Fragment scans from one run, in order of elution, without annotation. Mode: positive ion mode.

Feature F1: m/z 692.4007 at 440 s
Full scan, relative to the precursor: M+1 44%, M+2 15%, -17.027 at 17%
peak_mz, relative abundance
46.9472, 69
56.8974, 69
70.0621, 69
88.1110, 138
100.8686, 69
104.9544, 69
108.1034, 69
122.8367, 69
152.0710, 69
170.1098, 69
173.1514, 69
182.9373, 69
221.2075, 69
229.0833, 69
256.2096, 69
286.1689, 69
312.1079, 69
316.9532, 69
399.1989, 69
524.0712, 138
619.3297, 206
692.3962, 999

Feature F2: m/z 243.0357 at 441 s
peak_mz, relative abundance
46.9617, 500
67.0600, 500
70.0539, 500
76.0452, 500
78.9875, 500
86.0782, 500
99.0603, 500
102.9514, 500
107.0831, 999
112.0684, 500
120.0707, 500
140.0202, 500
158.0507, 500
159.1178, 428
162.8158, 428
163.0849, 500
165.0199, 428
165.8551, 428
180.1086, 500
193.0646, 500
206.1274, 500
220.1200, 500

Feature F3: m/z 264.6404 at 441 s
peak_mz, relative abundance
56.0504, 92
70.0727, 184
72.0809, 92
78.9875, 92
81.0466, 275
84.0471, 92
87.0838, 92
87.9621, 92
95.8748, 92
112.0595, 92
122.0748, 999
132.0467, 92
133.0320, 92
134.0991, 92
136.0657, 92
137.0445, 92
144.0516, 459
145.0519, 92
147.1157, 92
155.0841, 92
196.9741, 275
223.9837, 507

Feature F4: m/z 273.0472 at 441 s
peak_mz, relative abundance
43.0232, 333
60.0589, 333
61.0343, 333
65.0419, 666
69.0343, 666
70.0633, 999
71.0490, 333
72.0857, 666
73.0867, 333
75.0278, 666
83.0657, 666
84.0510, 999
85.0317, 666
88.0425, 666
93.0353, 666
97.0314, 999
98.0377, 666
111.0457, 666
116.0714, 666
121.0304, 999
139.0424, 999
175.1247, 999

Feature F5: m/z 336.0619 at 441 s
peak_mz, relative abundance
59.0643, 41
60.0491, 41
69.0331, 41
72.0833, 83
84.0458, 166
87.0589, 83
93.0366, 41
93.9402, 41
97.0286, 401
98.0613, 41
104.1225, 41
107.0424, 41
113.0420, 41
116.0729, 41
123.0596, 207
124.0422, 999
125.0743, 41
126.0570, 474
130.0518, 41
138.0598, 83
184.9732, 166
186.0796, 83

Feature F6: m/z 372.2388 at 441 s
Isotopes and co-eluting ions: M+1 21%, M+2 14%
peak_mz, relative abundance
70.0715, 114
80.9492, 114
84.0845, 228
97.0300, 228
101.0692, 228
102.9143, 114
111.0457, 228
112.0535, 114
120.1585, 114
123.0643, 342
124.0579, 114
126.0633, 114
129.1079, 456
130.0470, 228
133.0709, 114
136.0690, 228
136.9277, 114
147.0816, 228
244.1361, 999
336.1715, 228
368.0354, 228
372.2425, 456

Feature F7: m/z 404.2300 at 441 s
peak_mz, relative abundance
70.0704, 290
84.0806, 290
97.0328, 145
101.0720, 145
112.0550, 290
129.1079, 999
130.0950, 145
136.0723, 145
147.1208, 145
187.0797, 145
200.1465, 290
214.0284, 145
232.9648, 145
241.0607, 145
250.9685, 145
258.1639, 145
272.0083, 145
275.8205, 145
277.2368, 145
281.0641, 145
333.1712, 290
404.2244, 436

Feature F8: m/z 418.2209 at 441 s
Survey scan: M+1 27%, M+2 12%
peak_mz, relative abundance
70.0692, 120
102.0592, 120
112.0892, 120
113.0764, 120
115.0546, 120
116.0774, 60
121.0181, 60
128.0895, 60
129.1031, 60
133.0515, 60
136.0657, 60
147.8684, 60
150.0519, 60
175.1322, 180
188.0594, 120
215.1236, 120
289.1797, 120
372.2344, 120
374.2272, 120
383.1701, 120
401.1926, 180
418.2169, 999

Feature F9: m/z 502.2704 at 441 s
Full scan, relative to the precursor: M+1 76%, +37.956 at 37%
peak_mz, relative abundance
82.1180, 250
82.8698, 250
129.1031, 250
131.0924, 250
136.0641, 250
146.9146, 250
148.8527, 250
151.8182, 250
155.9815, 250
174.9128, 250
175.1192, 250
195.0949, 250
197.0786, 250
203.1119, 250
220.1012, 500
226.1258, 500
244.1713, 999
258.0645, 500
321.1305, 500
387.2137, 749
418.2226, 749
484.2685, 749

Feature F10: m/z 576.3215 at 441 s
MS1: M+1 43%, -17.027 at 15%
peak_mz, relative abundance
72.0833, 999
89.9916, 500
146.8874, 500
152.0711, 500
176.1808, 500
197.0471, 500
201.8022, 500
216.0977, 500
221.1888, 500
231.8421, 500
241.1414, 500
242.8708, 500
248.9910, 500
265.7335, 500
276.1614, 500
312.9032, 500
313.1668, 500
330.0847, 500
332.9147, 500
339.1517, 500
356.2045, 999
373.2328, 999

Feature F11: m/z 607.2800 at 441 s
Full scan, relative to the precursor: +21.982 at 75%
peak_mz, relative abundance
172.9500, 200
184.8585, 200
208.0487, 200
230.1142, 200
231.1044, 200
244.0593, 200
276.1310, 200
277.1057, 200
280.0731, 200
281.3021, 200
283.0278, 400
314.1450, 200
317.6745, 200
332.1536, 200
346.0502, 200
347.0469, 400
350.6983, 200
450.8972, 400
492.2181, 400
500.2670, 400
545.1006, 599
576.3126, 999

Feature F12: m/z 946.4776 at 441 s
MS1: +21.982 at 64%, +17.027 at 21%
peak_mz, relative abundance
103.0812, 65
154.0027, 65
157.0522, 65
157.1685, 65
178.9242, 130
185.0535, 65
190.8935, 65
193.1056, 65
205.9963, 65
221.2495, 65
301.9872, 65
312.0809, 65
317.2213, 65
318.7625, 65
330.4014, 65
373.1786, 130
411.8637, 65
413.7882, 65
564.0773, 130
813.4512, 130
859.2641, 130
946.4783, 999

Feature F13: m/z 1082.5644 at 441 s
peak_mz, relative abundance
271.9921, 250
289.7225, 250
291.3418, 250
300.2923, 250
344.1078, 250
344.3399, 250
347.1543, 250
358.3774, 250
385.4762, 250
413.7054, 250
444.2610, 500
446.1143, 250
450.1037, 250
495.2816, 250
529.9628, 250
551.1646, 250
851.4055, 500
899.1409, 500
946.5086, 749
946.7897, 500
985.0100, 500
1082.5721, 999

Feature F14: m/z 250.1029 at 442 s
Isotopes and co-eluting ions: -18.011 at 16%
peak_mz, relative abundance
56.0493, 333
58.9974, 333
72.0857, 666
76.0219, 333
82.8954, 333
84.0510, 333
85.0784, 333
89.0303, 333
97.0341, 666
112.0803, 666
130.0533, 999
131.0650, 333
134.0356, 333
136.0706, 999
138.0466, 333
140.0152, 333
143.0733, 333
148.0650, 333
156.9324, 333
158.0135, 333
165.9763, 333
186.1140, 666

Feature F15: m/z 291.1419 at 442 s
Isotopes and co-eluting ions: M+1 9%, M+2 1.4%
peak_mz, relative abundance
70.0668, 999
88.0411, 255
112.0907, 47
113.0749, 53
115.0878, 92
116.0729, 558
131.0489, 81
133.1017, 41
134.0486, 77
158.0966, 74
159.0823, 130
176.0726, 216
246.1185, 108
291.1403, 71

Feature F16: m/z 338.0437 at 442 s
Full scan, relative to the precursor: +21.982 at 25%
peak_mz, relative abundance
43.0176, 170
70.0668, 999
72.0833, 113
88.0398, 283
98.0376, 113
100.8997, 113
108.0480, 170
112.0892, 170
115.0878, 170
116.0744, 684
126.0743, 170
131.0441, 170
133.0984, 113
134.0470, 283
145.0079, 113
154.0898, 170
159.0806, 283
176.0707, 283
204.0403, 283
234.9165, 170
246.1208, 170
291.1355, 170

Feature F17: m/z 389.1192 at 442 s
peak_mz, relative abundance
58.0673, 50
70.0633, 149
71.0881, 50
72.0833, 50
82.0670, 50
84.0857, 50
101.0607, 99
110.0718, 99
111.0471, 50
122.0747, 402
123.0643, 50
127.0355, 50
129.0631, 50
130.0661, 50
152.0589, 999
157.0997, 50
167.0862, 50
170.0677, 99
175.1228, 50
187.0835, 50
250.0409, 99
268.0523, 199

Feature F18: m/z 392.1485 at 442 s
peak_mz, relative abundance
41.9578, 117
50.9622, 117
57.0714, 233
70.0621, 117
71.0632, 117
72.0809, 733
79.1099, 117
86.0990, 117
112.0535, 466
122.0716, 117
124.9375, 233
136.0640, 117
137.9343, 117
141.1099, 117
149.0310, 233
150.0347, 233
152.0641, 233
163.0795, 117
170.0623, 999
193.1114, 117
216.0935, 117
223.0991, 233

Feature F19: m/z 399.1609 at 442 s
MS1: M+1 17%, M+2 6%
peak_mz, relative abundance
97.0314, 428
102.0578, 353
136.0657, 643
250.1054, 999
298.1068, 112

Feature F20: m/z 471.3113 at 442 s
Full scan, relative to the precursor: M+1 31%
peak_mz, relative abundance
72.0833, 999
97.0286, 103
102.0592, 69
136.0657, 138
143.0918, 103
147.0833, 69
147.9094, 69
179.0558, 69
193.0978, 69
197.1358, 69
208.0689, 69
225.0956, 222
227.1074, 103
237.1014, 69
238.0849, 69
250.0965, 254
255.1109, 69
256.0861, 69
273.1173, 69
291.1331, 103
372.2370, 103
471.3051, 467

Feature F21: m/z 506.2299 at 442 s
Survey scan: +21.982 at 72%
peak_mz, relative abundance
72.0809, 332
136.0640, 999
137.9310, 166
138.0614, 166
144.0668, 166
144.8167, 166
144.9267, 166
152.0624, 332
161.9007, 166
163.9223, 166
170.0586, 166
172.1082, 166
173.9513, 332
195.0831, 332
241.0824, 332
256.9932, 498
258.1187, 332
259.1017, 332
276.1263, 498
365.0809, 332
408.0477, 663
471.3112, 498

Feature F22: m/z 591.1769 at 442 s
peak_mz, relative abundance
86.0951, 283
150.0570, 142
159.0841, 142
171.0809, 567
184.0701, 142
186.1716, 142
187.0778, 142
202.8676, 142
209.0573, 142
238.7402, 142
243.0525, 142
244.0548, 142
279.8167, 142
283.0277, 142
284.1613, 142
301.2110, 142
306.0794, 142
313.0971, 142
315.8659, 142
318.1580, 142
573.1185, 283
591.1742, 999

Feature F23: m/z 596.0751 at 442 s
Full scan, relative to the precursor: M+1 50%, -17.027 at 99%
peak_mz, relative abundance
97.0300, 999
156.9166, 82
194.9791, 82
204.9346, 82
209.0573, 165
214.9072, 82
227.0735, 165
228.9941, 82
231.0424, 82
256.9008, 82
257.0856, 82
270.1040, 82
274.9902, 165
280.3247, 82
283.6877, 82
284.0477, 82
288.1982, 82
292.9944, 247
296.0865, 82
307.0391, 82
405.0271, 681
591.1537, 165

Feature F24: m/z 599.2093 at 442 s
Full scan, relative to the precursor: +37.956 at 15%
peak_mz, relative abundance
97.0328, 231
129.0360, 116
131.8481, 116
135.0594, 116
141.9124, 116
145.0603, 116
147.0833, 116
155.0333, 116
162.0009, 116
168.0686, 116
213.0939, 231
214.0757, 231
259.0995, 462
295.1055, 905
323.1028, 999
340.1228, 231
341.1084, 231
443.2868, 231
452.1304, 347
535.1909, 231
553.1921, 231
581.2081, 462

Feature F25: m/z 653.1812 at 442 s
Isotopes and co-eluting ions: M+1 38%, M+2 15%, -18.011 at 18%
peak_mz, relative abundance
121.8652, 65
171.0846, 249
213.1288, 65
310.0755, 65
315.7286, 65
349.1261, 98
384.0922, 65
421.1130, 65
454.2665, 65
471.1190, 65
487.1085, 98
504.8288, 65
573.1589, 65
591.1776, 999
653.1812, 163

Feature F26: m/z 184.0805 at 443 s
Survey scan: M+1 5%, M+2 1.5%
peak_mz, relative abundance
45.0354, 56
56.0535, 55
58.0662, 44
60.0839, 98
71.0750, 274
86.0990, 999
98.9875, 545
104.1110, 61
125.0035, 899
166.0668, 49

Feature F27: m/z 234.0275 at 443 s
peak_mz, relative abundance
56.0504, 112
80.0514, 86
84.0458, 126
86.0977, 76
106.0327, 42
123.0580, 999
125.0050, 73

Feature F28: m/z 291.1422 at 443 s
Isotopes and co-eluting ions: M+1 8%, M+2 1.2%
peak_mz, relative abundance
70.0668, 999
88.0411, 195
112.0906, 47
113.0748, 63
115.0907, 105
116.0728, 556
131.0472, 84
133.1016, 62
134.0469, 87
158.0982, 81
159.0823, 127
176.0706, 206
246.1206, 102
291.1425, 75

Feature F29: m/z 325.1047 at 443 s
peak_mz, relative abundance
41.0380, 58
70.0668, 928
72.0821, 586
87.0929, 58
88.0450, 87
97.0327, 999
98.0362, 87
110.0733, 117
112.0534, 324
113.0524, 274
115.0968, 58
116.0743, 500
133.1016, 87
134.0486, 58
156.0832, 146
158.1000, 58
159.0787, 146
170.0640, 250
176.0725, 117
228.1186, 87
246.1140, 117
291.1425, 87

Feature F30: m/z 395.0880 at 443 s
peak_mz, relative abundance
42.9651, 333
48.0543, 333
77.0398, 333
86.0390, 666
97.0313, 999
101.0705, 333
111.0352, 333
112.0505, 333
130.0420, 333
147.0918, 333
170.0622, 666
179.0331, 666
183.0723, 999
184.8087, 333
236.1004, 333
287.8427, 333
300.1143, 333
313.7587, 333
315.0870, 333
317.2185, 333
333.0196, 333
355.7773, 333

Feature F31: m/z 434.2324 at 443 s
peak_mz, relative abundance
49.9837, 200
70.0668, 599
81.0339, 200
98.0487, 200
112.0891, 200
120.0814, 200
129.1158, 200
140.0484, 200
141.9023, 200
188.1036, 200
214.0941, 200
220.9943, 200
222.0506, 200
244.0613, 200
254.1622, 999
254.7518, 200
272.1333, 200
281.9269, 200
294.1477, 200
332.8093, 200
416.1985, 599
434.2375, 599

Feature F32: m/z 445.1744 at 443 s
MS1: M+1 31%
peak_mz, relative abundance
73.0482, 144
87.0470, 72
89.8876, 72
90.0235, 144
110.0231, 72
112.0549, 999
153.0396, 72
179.0990, 144
199.1297, 72
201.9777, 72
208.1215, 72
223.0906, 646
246.1030, 72
256.9818, 72
264.1137, 72
279.9717, 72
284.1683, 72
285.8600, 72
297.9126, 72
303.9537, 72
325.1978, 72
341.0434, 144

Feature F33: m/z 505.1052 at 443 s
peak_mz, relative abundance
65.0259, 54
75.0533, 54
84.0806, 109
97.0300, 54
112.0519, 109
124.0406, 54
126.0127, 54
136.0607, 54
147.1071, 54
152.0589, 999
170.0622, 54
185.0399, 54
194.0362, 54
199.9794, 54
207.0524, 54
213.1082, 54
223.0927, 109
227.0967, 54
240.0665, 54
241.0561, 54
310.1867, 109
364.0825, 386

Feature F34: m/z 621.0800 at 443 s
peak_mz, relative abundance
43.0305, 250
86.9002, 250
119.1607, 250
132.0773, 250
152.0589, 749
157.0644, 250
168.9917, 250
170.0328, 250
188.0092, 250
192.7912, 250
198.9195, 250
206.0667, 250
213.1307, 250
237.2571, 250
252.0761, 250
284.0120, 250
308.1037, 500
317.0308, 250
329.8062, 250
350.8243, 250
492.1460, 500
559.0879, 999

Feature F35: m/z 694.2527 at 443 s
peak_mz, relative abundance
67.0933, 333
70.0668, 333
72.0833, 333
78.9262, 333
118.9874, 333
129.1078, 333
136.0722, 333
150.0225, 333
151.8891, 333
174.8718, 333
180.0991, 999
192.1712, 333
259.2600, 333
279.1798, 333
370.0627, 333
374.9069, 333
381.2685, 333
386.0693, 666
387.0724, 666
387.8885, 333
428.0482, 666
528.0844, 666

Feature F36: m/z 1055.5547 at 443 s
peak_mz, relative abundance
74.9498, 351
86.1029, 351
120.9515, 176
172.1855, 176
174.9554, 176
181.1265, 176
194.1380, 176
194.7671, 176
206.8442, 176
234.8776, 176
249.8608, 176
253.8374, 176
253.9785, 176
262.1532, 176
277.7399, 176
295.0812, 176
316.2331, 176
355.0804, 176
405.4088, 176
430.1006, 176
752.3120, 351
1055.5481, 999

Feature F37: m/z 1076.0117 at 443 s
peak_mz, relative abundance
49.9420, 333
63.9212, 333
65.9403, 666
70.8974, 333
72.9005, 333
129.8914, 333
131.8351, 333
133.0951, 333
175.9457, 333
182.0052, 333
260.0345, 333
281.2500, 333
293.7261, 333
309.1135, 333
318.2832, 333
323.0522, 333
444.2784, 999
591.3277, 666
635.3135, 666
1009.7571, 666
1055.6029, 999
1068.0454, 666

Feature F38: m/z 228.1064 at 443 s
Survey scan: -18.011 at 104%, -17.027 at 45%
peak_mz, relative abundance
59.0621, 500
70.0679, 999
105.8547, 500
112.0429, 500
115.0891, 500
133.9980, 500
135.0869, 500
142.8445, 500
157.1594, 428
158.0363, 500
158.9102, 500
159.9448, 428
161.1628, 428
162.0203, 428
163.1870, 428
164.0930, 500
165.0720, 428
167.0805, 428
168.0101, 428
200.7949, 500
201.8018, 500
210.1232, 500

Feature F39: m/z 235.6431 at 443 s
peak_mz, relative abundance
70.0679, 301
72.0832, 999
82.0669, 43
84.0818, 444
98.0626, 43
129.1077, 204

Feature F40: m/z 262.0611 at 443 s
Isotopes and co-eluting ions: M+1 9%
peak_mz, relative abundance
71.0749, 94
72.0808, 43
84.0843, 43
85.0329, 43
86.0976, 551
140.9462, 43
158.9581, 94
166.9588, 54
184.9729, 999
202.9834, 135
244.0501, 43

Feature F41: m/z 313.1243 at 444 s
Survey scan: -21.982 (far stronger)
peak_mz, relative abundance
43.0157, 333
49.9727, 333
67.9061, 333
69.0096, 333
70.0667, 333
71.0749, 333
76.0059, 333
84.0483, 333
86.1002, 333
91.0558, 666
95.0631, 333
98.9846, 333
111.0840, 333
129.1348, 333
136.9275, 333
137.0755, 666
173.9900, 333
175.1226, 333
176.1395, 333
177.0191, 333
179.1026, 666
184.9709, 999

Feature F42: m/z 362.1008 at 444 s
peak_mz, relative abundance
97.0271, 57
123.0563, 190
129.1093, 57
147.0814, 95
150.0792, 999

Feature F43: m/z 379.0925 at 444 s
peak_mz, relative abundance
59.9924, 63
70.0702, 63
72.0820, 63
96.0247, 63
97.0285, 63
112.0563, 125
127.0528, 63
136.0606, 63
142.9302, 63
148.0152, 63
150.0861, 125
152.0657, 125
154.0844, 63
156.0742, 63
157.0784, 63
167.0696, 999
171.8794, 63
184.0890, 63
198.1293, 63
248.2371, 63
281.0259, 63
309.8524, 63

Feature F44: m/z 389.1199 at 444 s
peak_mz, relative abundance
71.0903, 58
122.0730, 324
129.0614, 58
152.0570, 999
170.0657, 58
250.0384, 58
268.0565, 146
382.1715, 58

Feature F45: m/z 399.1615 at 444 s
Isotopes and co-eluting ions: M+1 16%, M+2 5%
peak_mz, relative abundance
56.0524, 40
97.0312, 438
102.0576, 334
136.0655, 807
250.1006, 999
264.1021, 44
298.1088, 83

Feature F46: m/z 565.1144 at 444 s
peak_mz, relative abundance
97.0312, 212
102.0576, 212
136.0671, 354
145.0331, 141
151.0587, 141
159.8524, 71
177.0378, 212
179.0499, 141
226.0979, 141
245.0677, 141
250.0961, 999
258.0619, 212
260.0773, 212
286.0522, 141
305.0153, 141
333.0834, 212
361.0743, 212
418.0955, 141
424.0303, 141
436.1076, 354
490.1149, 445
547.0768, 141

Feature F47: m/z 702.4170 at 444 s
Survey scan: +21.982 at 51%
peak_mz, relative abundance
97.8525, 176
133.0918, 176
136.0606, 176
147.0643, 176
213.1490, 176
231.0442, 176
258.0596, 176
262.0506, 176
328.7781, 176
333.1578, 176
339.0398, 176
383.4391, 353
387.0388, 176
389.3565, 176
393.7057, 176
405.3377, 176
436.0988, 176
453.9125, 176
466.0168, 176
490.1273, 353
506.9839, 176
702.4275, 999

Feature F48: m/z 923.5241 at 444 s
peak_mz, relative abundance
137.9242, 99
159.1034, 99
197.9869, 99
206.8460, 99
208.0990, 99
217.8341, 99
221.0526, 99
245.0501, 99
275.1366, 99
290.7324, 99
364.0634, 99
400.0724, 99
401.2313, 99
408.4220, 99
411.2415, 99
422.2062, 99
677.1302, 197
702.3902, 197
702.7068, 197
825.9916, 197
889.4689, 197
923.5124, 999

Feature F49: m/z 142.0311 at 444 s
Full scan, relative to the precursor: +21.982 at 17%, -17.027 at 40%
peak_mz, relative abundance
44.0506, 999

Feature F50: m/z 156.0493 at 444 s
peak_mz, relative abundance
56.0504, 140
58.0663, 153
68.0488, 43
81.0453, 135
82.0543, 218
83.0618, 771
93.0461, 439
95.0632, 101
110.0733, 999

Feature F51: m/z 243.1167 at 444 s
peak_mz, relative abundance
46.0293, 108
47.9852, 54
56.0557, 108
58.0663, 54
59.0438, 54
66.0397, 108
68.0511, 215
69.0366, 54
70.0292, 54
74.0256, 54
74.9304, 54
77.8996, 54
81.0491, 161
82.0581, 108
83.0631, 371
84.0806, 54
85.0317, 108
86.0977, 54
93.0474, 318
95.0673, 161
110.0733, 999
197.1062, 108

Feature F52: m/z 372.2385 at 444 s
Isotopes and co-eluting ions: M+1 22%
peak_mz, relative abundance
47.9579, 333
64.0775, 666
70.0656, 666
84.0793, 666
88.0411, 333
98.9904, 333
101.1144, 333
110.0778, 333
111.0471, 333
112.0535, 666
116.0169, 333
121.0212, 333
123.0565, 666
129.1095, 666
130.0485, 333
136.0641, 333
145.0299, 333
147.0884, 666
153.1440, 333
156.0798, 666
244.1405, 999
275.1720, 666

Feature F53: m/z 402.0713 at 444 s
peak_mz, relative abundance
44.0487, 345
60.9213, 173
70.0715, 173
71.0608, 173
77.0214, 173
85.1069, 173
89.0581, 173
97.0300, 173
98.0307, 173
102.0564, 345
112.0520, 345
113.0659, 173
129.0616, 173
134.9859, 173
136.0641, 345
137.0757, 173
142.0313, 999
148.0342, 345
178.7870, 173
190.0226, 345
250.1076, 345
251.1132, 345

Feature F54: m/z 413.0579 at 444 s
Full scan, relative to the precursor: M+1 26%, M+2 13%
peak_mz, relative abundance
97.0300, 999
123.0565, 573
217.0904, 73

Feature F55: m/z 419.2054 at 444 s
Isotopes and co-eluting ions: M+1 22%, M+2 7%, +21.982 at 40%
peak_mz, relative abundance
70.0715, 142
71.0881, 425
84.0484, 142
85.1004, 283
86.8989, 142
112.0862, 142
115.0893, 283
123.0565, 142
127.0942, 142
129.0999, 142
136.1411, 142
149.0379, 283
158.0966, 283
168.9553, 142
175.1284, 709
187.1335, 142
196.9464, 142
197.0865, 142
199.0802, 283
217.0863, 283
304.1696, 999
402.1784, 425

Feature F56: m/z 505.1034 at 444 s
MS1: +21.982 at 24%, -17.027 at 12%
peak_mz, relative abundance
97.0342, 59
121.8388, 59
123.0612, 59
136.0624, 119
137.0560, 59
140.0252, 59
152.0590, 999
177.0437, 59
179.0540, 59
213.0898, 59
245.0658, 59
247.9475, 59
281.0570, 119
302.1044, 59
304.1745, 59
311.1828, 59
332.9275, 59
333.9489, 59
350.0932, 59
351.1906, 59
353.1184, 59
364.0774, 388

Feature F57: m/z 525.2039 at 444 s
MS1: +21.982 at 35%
peak_mz, relative abundance
72.0869, 113
97.0217, 113
120.0491, 999
136.0657, 339
142.8363, 113
143.1203, 113
145.0502, 113
152.0607, 113
192.0992, 113
214.0798, 452
217.1649, 113
231.0766, 113
233.0741, 113
233.2651, 113
241.0846, 113
250.8283, 113
329.0004, 226
343.1283, 339
360.1595, 226
386.0337, 226
388.1572, 339
428.0485, 226

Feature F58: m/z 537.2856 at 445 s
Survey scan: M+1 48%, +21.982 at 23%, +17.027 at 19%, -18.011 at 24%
peak_mz, relative abundance
56.9059, 78
68.0163, 78
86.1016, 78
120.0445, 78
128.1308, 78
131.0586, 78
144.0145, 78
147.0731, 78
171.1196, 78
171.9276, 78
184.0644, 78
186.0221, 78
202.0118, 78
229.8520, 157
233.1299, 157
281.0570, 314
282.0639, 157
342.0254, 157
415.0527, 157
416.0497, 157
520.1539, 157
537.2802, 999

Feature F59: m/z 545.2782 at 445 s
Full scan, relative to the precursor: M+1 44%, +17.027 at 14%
peak_mz, relative abundance
67.9781, 108
70.0633, 108
70.9673, 108
77.9740, 108
116.0729, 108
129.1095, 108
130.0549, 108
136.0624, 108
151.9498, 108
156.0130, 108
171.0846, 108
198.0880, 108
210.7616, 108
216.7572, 108
227.1053, 108
228.1464, 108
237.1317, 108
301.1964, 971
527.2776, 216
528.2430, 216
537.2737, 216
545.2778, 999

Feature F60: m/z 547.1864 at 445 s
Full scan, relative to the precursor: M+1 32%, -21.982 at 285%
peak_mz, relative abundance
70.0703, 200
86.0990, 400
112.0550, 200
184.0835, 999
194.9477, 200
209.0553, 200
223.0844, 200
226.1237, 200
242.0763, 200
259.1606, 400
266.7791, 200
299.0904, 200
301.2013, 200
303.1973, 200
308.0990, 200
325.0789, 400
336.0581, 200
351.2511, 200
382.0980, 200
385.8322, 200
391.2117, 200
400.1292, 400

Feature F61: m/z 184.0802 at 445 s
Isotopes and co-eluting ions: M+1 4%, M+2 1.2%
peak_mz, relative abundance
45.0364, 67
60.0840, 121
71.0763, 315
80.9745, 49
86.1004, 999
98.9876, 528
104.1111, 97
125.0052, 935

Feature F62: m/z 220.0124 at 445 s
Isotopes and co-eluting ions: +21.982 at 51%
peak_mz, relative abundance
44.0525, 183
57.0438, 46
58.0695, 46
60.0829, 137
62.9921, 46
71.0739, 137
72.0476, 46
80.9758, 46
82.0569, 46
85.0292, 46
86.0978, 913
98.0210, 46
98.9876, 397
104.1097, 137
110.0616, 46
124.0454, 46
125.0036, 999
134.0845, 46
157.8070, 46
166.0579, 46
177.1373, 46
184.0836, 91

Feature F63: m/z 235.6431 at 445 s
peak_mz, relative abundance
70.0692, 307
72.0822, 999
84.0832, 712
129.1047, 224
130.0582, 42

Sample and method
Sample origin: Homo sapiens
Mass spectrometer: ABI Sciex 6600 TripleTOF
Strain: MCF-7
Genotype: YEATS7 knockdown
Material: breast cancer cells
Sample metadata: chromatography: Reversed phase; ACQUITY UPLC BEH Amide (100 x 2.1mm,1.7um); sample source: MCF-7 cell
Study: Untargeted metabolomic profile in control and YEATS4 knockdown MCF-7 cells
Accession: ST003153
